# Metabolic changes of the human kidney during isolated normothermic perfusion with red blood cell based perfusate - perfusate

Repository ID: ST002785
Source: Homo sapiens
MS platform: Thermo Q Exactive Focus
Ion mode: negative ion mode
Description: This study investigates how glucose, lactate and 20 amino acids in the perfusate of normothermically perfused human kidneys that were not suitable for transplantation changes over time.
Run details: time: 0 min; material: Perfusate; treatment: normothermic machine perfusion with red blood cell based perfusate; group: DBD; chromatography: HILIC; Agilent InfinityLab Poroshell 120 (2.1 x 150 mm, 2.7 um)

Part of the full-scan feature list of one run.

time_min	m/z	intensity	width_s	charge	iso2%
9.54	229.119	2.1e5	42	-	-
9.56	140.986	9.4e4	6	-	-
9.57	332.083	2.5e5	106	-	-
9.62	119.070	4.5e4	5	-	-
9.63	187.097	2.8e5	10	1	-
9.64	216.853	4.5e4	2	-	-
9.64	118.999	4.3e4	17	-	-
9.65	135.029	7.1e4	9	-	-
9.65	115.059	4.2e4	15	-	-
9.66	119.069	4.2e4	6	-	-
9.67	91.003	5.1e4	52	-	-
9.67	196.059	4.3e4	13	-	-
9.68	140.986	8.4e4	2	-	-
9.70	216.853	3.1e4	4	-	-
9.73	135.029	1.1e5	4	-	-
9.74	140.986	9.0e4	9	-	-
9.76	173.957	4.1e4	40	-	-
9.76	141.061	3.5e4	20	-	-
9.76	101.981	4.6e4	27	-	-
9.77	119.070	4.5e4	7	-	-
9.77	346.992	1.9e5	15	-	-
9.80	119.947	3.5e4	28	-	-
9.81	213.012	4.2e4	24	-	-
9.81	154.947	4.4e4	81	-	-
9.83	143.021	1.2e5	63	-	-
9.83	160.061	7.2e4	80	-	-
9.83	157.976	4.4e4	104	-	-
9.84	231.023	2.5e5	27	1	-
9.86	158.988	4.0e4	57	-	-
9.86	232.979	6.6e4	89	-	-
9.86	144.975	3.3e4	27	-	-
9.87	140.986	8.0e4	20	-	-
9.87	220.971	6.2e4	77	-	-
9.88	450.084	5.1e4	44	-	-
9.91	223.020	1.5e5	40	-	-
9.95	224.096	6.7e4	155	-	-
9.96	96.986	5.4e4	9	-	-
9.98	145.098	1.2e5	136	-	-
9.98	181.009	7.2e4	68	-	-
9.98	143.991	4.2e4	38	-	-
9.99	149.045	8.7e4	39	-	-
9.99	189.997	5.0e4	20	-	-
9.99	119.000	4.6e4	2	-	-
9.99	102.056	3.1e4	14	-	-
10.00	222.134	7.6e4	15	-	-
10.01	428.102	1.5e5	94	-	-
10.02	173.072	4.9e4	244	-	-
10.03	119.001	4.9e4	11	-	-
10.04	238.969	3.1e4	52	-	-
10.04	116.035	5.8e4	69	-	-
10.04	96.986	4.4e4	5	-	-
10.06	187.072	9.3e4	40	-	-
10.09	245.043	4.2e4	10	-	-
10.09	236.971	1.8e5	72	1	-
10.13	217.003	1.2e5	53	-	-
10.13	122.033	3.1e4	5	-	-
10.13	201.025	9.0e4	51	-	-
10.14	96.986	4.6e4	26	-	-
10.14	225.061	4.1e4	24	-	-
10.15	326.109	3.4e4	23	-	-
10.16	119.069	4.7e4	17	-	-
10.18	140.986	4.9e4	37	-	-
10.18	122.032	3.6e4	2	-	-
10.18	278.981	5.2e4	17	-	-
10.18	241.082	3.2e4	25	-	-
10.21	171.066	1.7e5	35	-	-
10.22	124.025	3.1e4	28	-	-
10.28	118.927	3.5e4	6	-	-
10.29	287.081	1.2e5	41	-	-
10.29	192.911	5.7e4	42	-	-
10.29	122.033	3.3e4	7	-	-
10.29	119.070	4.3e4	5	-	-
10.31	154.965	2.1e5	12	-	-
10.31	119.000	4.7e4	3	-	-
10.32	143.915	5.7e4	41	-	-
10.33	122.032	3.8e4	4	-	-
10.34	125.900	3.3e4	3	-	-
10.34	119.069	4.8e4	22	-	-
10.36	123.027	6.2e4	87	-	-
10.37	130.051	5.4e4	19	-	-
10.38	191.056	7.5e4	37	-	-
10.38	158.046	1.3e5	47	-	-
10.38	304.078	6.3e4	116	-	-
10.38	118.927	3.3e4	3	-	-
10.39	105.019	2.7e5	31	-	-
10.39	201.113	4.5e4	21	-	-
10.40	144.030	5.6e4	49	-	-
10.40	116.921	4.2e4	12	-	-
10.40	172.061	3.1e4	57	-	-
10.41	170.043	1.7e5	12	-	-
10.41	364.019	4.1e4	11	-	-
10.41	187.965	1.2e5	13	-	-
10.42	132.923	7.8e4	13	-	-
10.43	203.028	1.2e5	12	-	-
10.43	375.126	9.4e4	14	1	-
10.43	177.076	3.1e4	34	-	-
10.43	184.028	6.1e4	14	-	-
10.43	298.114	3.9e4	15	-	-
10.45	308.098	3.4e4	28	-	-
10.45	193.035	2.0e5	19	1	-
